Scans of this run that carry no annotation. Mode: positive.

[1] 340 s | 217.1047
70.0643 190, 71.0493 122, 72.0777 55, 84.0811 158, 86.0964 90, 87.0982 93, 95.0608 119, 110.0691 110, 120.0809 116, 141.1024 87, 142.1425 81, 147.0916 77, 169.9147 68, 170.0933 110, 180.0761 84, 182.0401 87, 212.1430 71, 214.1166 106, 217.1050 999

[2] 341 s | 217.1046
60.0550 59, 70.0630 171, 72.0798 34, 84.0784 84, 85.0452 41, 131.0670 98, 136.0744 55, 138.0544 75, 140.0020 82, 156.0628 96, 168.0676 71, 168.1142 116, 186.9271 93, 198.9288 73, 217.1049 999

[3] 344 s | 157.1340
60.9859 91, 61.0095 45, 63.0016 46, 63.9968 21, 72.9856 645, 75.0215 35, 78.9972 88, 79.0208 416, 79.0833 27, 82.0668 39, 86.0976 56, 88.9831 53, 89.9396 43, 106.9915 200, 107.0008 57, 110.9696 81, 116.9768 999, 129.0567 47, 138.9660 54

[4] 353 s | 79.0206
46.9938 99, 48.9740 54, 60.9732 26, 61.0098 114, 62.0180 33, 62.9891 32, 63.9971 999, 79.0205 361

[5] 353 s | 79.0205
45.9861 37, 46.9941 55, 48.9730 114, 61.0105 161, 62.0172 37, 62.9899 50, 63.9970 999, 79.0211 417

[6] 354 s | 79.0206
46.9935 42, 48.9734 37, 61.0103 114, 62.0174 41, 62.9895 57, 63.9971 999, 79.0206 511

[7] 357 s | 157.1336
60.9854 255, 63.9954 440, 72.9856 993, 78.9971 116, 79.0202 145, 80.0211 67, 86.0989 133, 88.9934 113, 97.0099 177, 106.9926 359, 115.9692 145, 116.9774 999, 124.9661 64, 128.9512 72, 130.0652 133, 131.0689 90, 138.9525 52

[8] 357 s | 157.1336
53.9389 43, 60.9861 264, 63.0010 127, 63.9978 57, 67.9459 121, 69.0328 116, 72.9856 749, 78.9842 108, 78.9982 97, 79.0207 676, 88.9824 127, 88.9936 97, 90.9968 97, 97.0666 67, 100.9722 54, 106.9897 242, 111.0145 145, 116.9766 999, 120.9431 59, 138.9518 170

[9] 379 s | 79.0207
46.9939 109, 48.9736 84, 61.0096 113, 62.0177 97, 62.9887 40, 63.9970 999, 79.0209 434

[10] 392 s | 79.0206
46.9944 109, 48.9732 78, 61.0103 74, 62.0179 61, 62.9901 42, 63.9972 999, 79.0207 382

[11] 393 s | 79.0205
46.9941 62, 48.9735 30, 61.0098 108, 62.0175 38, 62.9895 52, 63.9970 999, 79.0206 554

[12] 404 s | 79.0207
46.9941 109, 48.9738 72, 61.0099 89, 62.0176 38, 62.9894 80, 63.9969 999, 79.0203 318

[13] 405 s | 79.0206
46.9938 60, 48.9731 82, 61.0098 136, 62.0181 96, 62.9893 82, 63.9968 999, 65.4772 25, 79.0204 406

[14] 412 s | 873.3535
60.0441 47, 70.0643 897, 71.0668 24, 72.0797 112, 72.0992 22, 86.0946 32, 130.0504 31, 144.0816 185, 148.0602 95, 157.0970 150, 167.0829 50, 181.0630 26, 185.0927 90, 217.0987 42, 235.0919 49, 296.1274 41, 314.1351 74, 332.1457 999, 333.1493 137, 510.2156 67, 639.2629 30, 657.2724 51

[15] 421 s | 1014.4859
70.0644 211, 74.0598 24, 86.0957 151, 102.0544 38, 140.0704 55, 168.0654 24, 185.0927 28, 203.1018 118, 217.1183 999, 218.1228 65, 231.0979 62, 330.2032 34, 344.1820 47, 560.2908 245, 561.2938 85

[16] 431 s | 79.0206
45.9767 20, 46.9944 77, 47.9658 20, 48.9735 107, 61.0104 70, 62.0191 79, 62.9885 28, 63.9973 999, 79.0209 444

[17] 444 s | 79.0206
46.9938 104, 48.9729 80, 61.0098 111, 62.0180 28, 62.9914 25, 63.9973 999, 79.0207 343

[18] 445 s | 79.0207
45.9863 36, 46.9933 132, 48.9725 60, 61.0099 180, 62.0179 143, 62.9885 60, 63.9972 999, 74.4821 21, 79.0205 440

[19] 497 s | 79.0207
46.9939 57, 48.9732 128, 61.0099 170, 62.0176 69, 62.9888 68, 63.9973 999, 79.0211 379

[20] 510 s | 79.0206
46.9940 47, 48.9736 20, 61.0099 108, 62.0178 35, 62.9893 49, 63.9970 999, 79.0205 428

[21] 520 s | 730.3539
56.0482 21, 70.0643 994, 71.0673 29, 84.0431 22, 84.0796 78, 120.0808 38, 129.1024 48, 130.0859 70, 147.1123 72, 167.0812 187, 168.0846 21, 217.1337 89, 226.1551 79, 244.1653 519, 245.1694 62, 340.1326 51, 459.2057 22, 488.2858 65, 489.2891 29, 730.3537 999

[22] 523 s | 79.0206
45.9853 26, 46.9940 121, 48.9735 123, 61.0109 91, 62.0178 129, 62.9898 30, 63.9971 999, 64.9690 64, 79.0206 460

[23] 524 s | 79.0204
46.9937 140, 48.9732 39, 61.0099 106, 62.0174 108, 62.9895 66, 63.9973 999, 64.9670 30, 79.0206 399

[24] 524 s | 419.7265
70.0645 999, 71.0681 41, 86.0962 46, 120.0811 31, 127.0865 21, 133.0609 55, 155.0821 146, 183.1497 91, 213.0872 81, 217.1340 81, 230.1139 354, 231.1164 31, 240.1711 30, 245.1292 42, 252.1354 54, 337.2248 37, 399.2028 24

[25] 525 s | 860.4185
70.0641 93, 134.0573 46, 136.0744 41, 167.0851 38, 183.1515 36, 217.1324 41, 316.1636 65, 336.1703 60, 357.1870 52, 359.2047 161, 373.2237 62, 393.1911 85, 460.2217 36, 501.2453 42, 525.2800 55, 534.2700 44, 536.2509 38, 603.3245 168, 604.3320 38, 843.3958 86, 844.3967 36, 860.4187 999

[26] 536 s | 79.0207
45.9859 40, 46.9941 54, 48.9735 50, 48.9858 26, 61.0093 64, 62.0175 105, 62.9892 108, 63.9972 999, 79.0207 451

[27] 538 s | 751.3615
70.0643 999, 71.0675 36, 72.0801 133, 98.0607 50, 120.0815 35, 136.0757 577, 137.0795 58, 166.0856 95, 169.1335 179, 209.0918 38, 233.1288 61, 261.1231 93, 263.1390 230, 264.1425 43, 326.1702 61, 360.1917 98, 392.1843 34, 461.2403 78, 489.2336 321, 490.2377 81, 588.3000 35, 751.3612 346

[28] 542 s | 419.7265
70.0646 999, 71.0685 67, 86.0960 33, 116.0705 21, 120.0808 37, 127.0870 27, 133.0603 36, 155.0812 74, 183.1493 100, 213.0885 35, 217.1322 45, 230.1137 142, 245.1272 26, 252.1344 64, 337.2225 41, 371.2076 21

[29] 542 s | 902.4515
70.0642 706, 86.0955 244, 120.0808 999, 121.0850 102, 122.0587 52, 125.0721 54, 138.1263 64, 167.0821 118, 212.1031 156, 217.0966 118, 229.1532 226, 230.1559 54, 239.1395 69, 309.1481 72, 350.1347 73, 440.2493 785, 441.2542 85, 447.1886 91, 527.2844 82, 674.3110 104, 675.3185 65, 902.4504 116

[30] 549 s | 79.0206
46.9941 162, 48.9739 83, 58.9863 23, 61.0100 178, 62.0183 49, 62.9897 135, 63.9973 999, 65.4780 29, 79.0208 480

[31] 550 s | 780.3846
70.0642 191, 72.0799 69, 86.0952 47, 120.0818 48, 143.1171 32, 149.0689 27, 150.0905 54, 152.0302 27, 155.0814 26, 166.1072 44, 267.0943 40, 285.1214 34, 308.1594 29, 329.1790 49, 409.2212 123, 410.2250 36, 536.2363 26, 552.2808 34, 635.3146 34, 681.3104 37, 682.3243 27, 780.3850 999

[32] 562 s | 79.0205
46.9938 99, 48.9733 34, 61.0103 112, 62.0173 70, 62.9893 47, 63.9971 999, 79.0204 572

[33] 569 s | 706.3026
70.0643 919, 110.0751 178, 159.0944 116, 201.1179 101, 216.0956 132, 217.1215 181, 239.1097 107, 249.0928 107, 295.0459 123, 347.1622 101, 364.1181 101, 482.1705 107, 535.3284 116, 547.2070 110, 556.9504 113, 592.2129 113, 592.7351 129, 598.7676 141, 620.8329 129, 632.2958 116, 659.3038 129, 706.3029 999

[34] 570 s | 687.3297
70.0643 503, 71.0683 39, 86.0961 48, 120.0805 70, 157.0971 54, 167.0805 74, 171.0761 40, 185.0919 52, 189.0871 50, 207.1137 67, 212.1028 92, 217.0817 144, 229.1545 999, 230.1570 103, 288.1191 92, 440.2504 110, 441.2513 45, 535.2657 43, 570.7797 39, 678.8149 91, 679.3165 62, 687.3323 42

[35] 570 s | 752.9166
60.0429 104, 70.0648 951, 86.0950 158, 98.0593 145, 126.0545 120, 126.0942 102, 143.0465 114, 183.0758 102, 183.1509 135, 187.1099 166, 198.1224 131, 215.1395 999, 226.0813 104, 226.1190 135, 229.1552 106, 340.1608 116, 341.1483 147, 636.8520 98, 653.3616 258, 654.3635 123, 687.7756 100, 751.0396 131

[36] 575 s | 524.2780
70.0644 590, 71.0676 44, 72.0800 545, 73.0838 33, 120.0809 41, 126.0558 35, 167.1171 26, 171.1489 501, 172.1529 55, 199.1447 142, 217.1339 29, 245.1140 37, 246.1169 21, 376.6835 203, 377.1841 86, 377.6848 51, 425.2104 999, 425.7115 506, 426.2127 145, 426.7157 35, 480.2567 24, 509.2369 21

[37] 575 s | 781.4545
70.0640 999, 72.0797 139, 86.0954 364, 98.0582 141, 120.0821 127, 126.0536 187, 136.0766 93, 195.1116 150, 217.1357 193, 229.0966 84, 235.1409 132, 246.1253 100, 247.1617 98, 417.4782 112, 539.3199 105, 557.2570 105, 583.3199 148, 629.5942 116, 649.6012 112, 710.2778 86, 731.8832 102, 781.4519 278

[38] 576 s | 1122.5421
70.0641 89, 87.0554 66, 120.0852 63, 359.2065 112, 404.2253 65, 418.2381 65, 420.1972 71, 458.2711 83, 501.2474 364, 502.2502 112, 513.2834 66, 527.2919 84, 528.2969 67, 603.3248 76, 604.3296 70, 655.3228 115, 656.3223 97, 769.3936 94, 865.4489 268, 866.4539 215, 1033.5389 63, 1122.5421 999

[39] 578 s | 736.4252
70.0640 233, 72.0799 124, 86.0970 101, 101.0719 63, 116.0719 209, 126.0548 50, 169.1352 58, 171.1083 47, 197.1290 52, 200.1394 156, 211.1436 55, 213.1235 999, 214.1260 102, 230.1122 51, 296.2025 46, 426.2785 51, 440.2468 45, 538.3020 57, 580.8163 59, 634.6894 53, 638.3488 49, 665.2927 59

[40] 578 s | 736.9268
70.0639 490, 72.0797 69, 74.0645 62, 84.0448 49, 86.0956 57, 98.0592 48, 169.1328 87, 183.1499 49, 195.1144 58, 200.1381 136, 213.1237 999, 214.1286 130, 229.1504 63, 230.1139 76, 294.1795 54, 311.1749 56, 312.1908 87, 399.6511 48, 467.2733 80, 509.3090 48, 519.2889 51, 630.8708 48

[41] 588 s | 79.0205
46.9942 36, 61.0102 102, 62.0187 42, 62.9894 44, 63.9971 999, 79.0207 451

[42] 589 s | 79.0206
46.9942 60, 61.0103 102, 62.0178 59, 62.9896 31, 63.9970 999, 79.0205 519

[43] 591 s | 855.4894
70.0643 999, 72.0798 250, 74.0592 291, 127.0877 136, 138.0548 81, 153.0902 129, 169.1335 115, 171.1116 559, 197.1298 104, 199.1077 264, 215.1382 210, 263.1395 193, 296.1950 77, 360.1918 476, 361.1899 116, 395.2654 78, 397.2433 277, 468.3233 69, 496.3136 378, 497.3141 147, 643.8593 101, 855.4888 144

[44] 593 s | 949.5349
70.0680 92, 167.0816 83, 187.0603 62, 213.1238 999, 214.1240 137, 308.1609 58, 340.1584 136, 409.2366 92, 424.1155 60, 428.2168 77, 462.2730 70, 493.2742 86, 533.1539 70, 589.3183 62, 626.2293 63, 638.3450 63, 653.3582 127, 842.9714 85, 843.4771 65, 856.3061 58, 900.8997 65, 947.7176 85

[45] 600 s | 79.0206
46.9943 53, 61.0099 108, 62.0180 49, 62.9894 49, 63.9971 999, 79.0206 491

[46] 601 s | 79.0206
46.9937 80, 48.9729 25, 61.0104 128, 62.0180 71, 62.9898 44, 63.9972 999, 79.0205 612

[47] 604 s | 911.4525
70.0657 116, 150.0873 43, 153.0373 49, 195.0724 59, 257.1270 52, 291.1114 56, 291.1434 50, 292.1281 166, 347.1322 48, 362.1700 49, 368.1221 49, 393.1894 58, 405.2112 46, 444.1884 57, 493.2067 50, 508.2565 54, 533.2511 50, 536.2548 50, 537.2504 44, 701.3209 50, 798.3763 51, 911.4550 999

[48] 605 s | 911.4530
70.0641 125, 136.0739 44, 183.1509 68, 248.1013 40, 248.1260 36, 249.0809 40, 281.1247 35, 289.1253 41, 291.1441 35, 292.1252 112, 322.1127 37, 359.2049 59, 362.1684 55, 379.1751 76, 439.1924 72, 493.2104 80, 501.2442 103, 502.2478 51, 534.2291 48, 536.2475 75, 655.3233 53, 911.4520 999

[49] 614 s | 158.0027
60.9856 456, 63.9971 181, 64.9960 91, 65.9929 172, 72.9366 154, 72.9857 782, 73.0281 124, 73.9892 139, 77.0395 172, 79.0207 999, 80.0242 142, 81.0167 142, 88.9934 60, 106.9918 347, 116.9769 435, 116.9913 133, 125.0009 91, 128.9478 63, 129.0576 75, 138.9502 109, 139.9506 63

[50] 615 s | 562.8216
70.0649 999, 72.0800 474, 86.0955 189, 88.0554 137, 105.0469 137, 115.0884 137, 120.0792 537, 136.0747 222, 140.0395 178, 163.0578 152, 199.1078 366, 199.1437 218, 211.1449 192, 217.1347 240, 226.1195 226, 227.0999 433, 235.1479 137, 244.1296 511, 245.1297 240, 261.1208 141, 344.1752 481, 448.2265 181

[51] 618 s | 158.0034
61.0096 48, 62.9865 53, 63.0025 65, 63.9972 468, 64.9766 179, 70.0643 65, 72.9363 33, 72.9855 447, 79.0206 999, 80.0212 83, 84.9593 92, 90.9475 35, 92.9325 42, 95.0854 62, 100.9420 45, 106.9973 64, 107.9968 38, 116.9764 348, 138.9509 50

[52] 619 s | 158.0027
46.9925 68, 48.9727 66, 50.9700 87, 53.0381 64, 61.0096 199, 62.0127 70, 63.9965 438, 70.0640 76, 70.9966 64, 72.9871 108, 78.9828 49, 78.9975 78, 79.0201 999, 81.0160 121, 85.9654 42, 88.9825 140, 88.9923 226, 91.0534 40, 100.9434 97, 106.0641 83, 116.9873 57, 130.0637 144

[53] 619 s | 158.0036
60.9847 179, 61.0098 96, 62.0173 75, 63.0001 56, 63.9255 69, 63.9969 301, 65.0003 91, 72.9866 567, 78.9002 40, 78.9979 59, 79.0208 999, 81.0165 72, 88.9904 104, 89.9397 91, 89.9964 115, 98.0730 77, 106.9916 67, 116.9757 607, 117.9818 91, 129.0702 88, 134.9891 83

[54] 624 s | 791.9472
70.0642 273, 72.0820 317, 83.0609 231, 110.0699 216, 116.0715 246, 171.1480 157, 183.1519 169, 211.1438 142, 217.1353 148, 245.1284 205, 246.1251 127, 326.2075 190, 583.3301 122, 635.3096 125, 635.3547 196, 636.6025 172, 692.8805 999, 693.3866 943, 693.8893 255, 694.3940 225, 790.3508 127, 791.9512 311

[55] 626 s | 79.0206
46.9939 45, 61.0100 105, 62.0179 73, 62.9893 39, 63.9971 999, 79.0205 579

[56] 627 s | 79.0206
46.9940 43, 48.9732 29, 61.0102 103, 62.0181 64, 62.9895 41, 63.9970 999, 79.0206 542

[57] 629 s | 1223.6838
70.0641 427, 72.0798 219, 120.0807 999, 167.1174 262, 169.1351 275, 171.1491 287, 181.0958 127, 183.1140 122, 195.1126 412, 197.1269 145, 199.1441 430, 217.1349 458, 245.1306 188, 342.1780 435, 344.1816 155, 345.1841 147, 359.2129 140, 375.2373 142, 455.2643 239, 583.3262 137, 926.4927 262, 1223.6809 361

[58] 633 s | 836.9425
119.0810 192, 169.1338 87, 197.1293 223, 199.1473 139, 212.1024 87, 230.1153 200, 244.1301 90, 284.1286 115, 331.1639 129, 332.1567 94, 344.1813 192, 464.8371 85, 502.2876 85, 566.3381 87, 599.8305 117, 671.8681 94, 722.3972 106, 723.3927 96, 725.4178 258, 727.4185 131, 787.7114 108, 836.9426 999

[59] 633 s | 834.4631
70.0637 505, 74.0599 305, 86.0976 420, 119.0834 500, 169.1331 360, 197.1289 493, 199.1124 457, 212.1488 311, 227.1040 505, 229.1192 292, 230.1139 682, 245.1272 579, 296.1962 865, 331.1574 280, 342.1804 378, 344.1811 627, 345.1862 347, 397.2485 292, 626.3469 463, 707.4102 445, 725.4131 999, 726.4156 920

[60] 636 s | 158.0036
55.0528 42, 56.9409 47, 59.0486 100, 61.0098 66, 63.9973 235, 64.9762 39, 72.9863 333, 78.9965 33, 79.0206 999, 80.0237 29, 81.0166 126, 88.9801 73, 88.9922 44, 98.9961 27, 106.9914 27, 111.1216 40, 116.9769 225, 130.0649 49, 140.9496 28

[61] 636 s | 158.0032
46.9938 52, 59.9762 54, 60.9924 78, 62.0173 59, 63.9891 46, 63.9969 291, 72.9853 356, 76.0303 77, 78.9955 49, 79.0208 999, 79.9889 49, 81.0663 47, 88.9922 112, 90.9786 50, 97.9968 71, 106.9940 50, 113.0284 60, 116.9764 436, 130.0657 47, 134.9909 49, 135.9909 57, 139.9507 96

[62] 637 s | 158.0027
55.9346 46, 59.0479 52, 61.9497 34, 63.0007 112, 63.9971 390, 67.0549 49, 69.0684 38, 70.9418 41, 72.9376 61, 72.9856 153, 78.9995 46, 79.0206 999, 80.0195 43, 90.9864 35, 95.0882 36, 101.9952 29, 106.9896 36, 116.0086 44, 116.9764 214, 124.9671 30, 134.9859 49, 138.9501 87

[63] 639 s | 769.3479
72.0790 82, 86.0968 104, 116.0706 45, 120.0807 70, 136.0763 57, 138.0584 47, 143.0830 48, 147.0761 45, 164.0825 60, 176.0285 47, 194.0473 46, 294.1829 45, 307.1857 46, 319.1299 45, 408.1546 48, 453.1839 48, 473.2766 74, 609.0040 55, 640.6614 46, 651.3676 51, 730.8540 53, 769.3465 999

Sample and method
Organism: Pseudomonas aeruginosa
Acquired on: timsTOF Pro
Preparation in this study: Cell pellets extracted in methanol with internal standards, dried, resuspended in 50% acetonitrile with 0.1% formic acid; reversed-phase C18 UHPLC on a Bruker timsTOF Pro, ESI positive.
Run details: strain: isolate F1959; time: grown to OD600 about 2; material: bacterial cell pellet; extract: methanol; medium: LB medium; method: reversed-phase C18 LC-MS, ESI positive, timsTOF Pro
Study: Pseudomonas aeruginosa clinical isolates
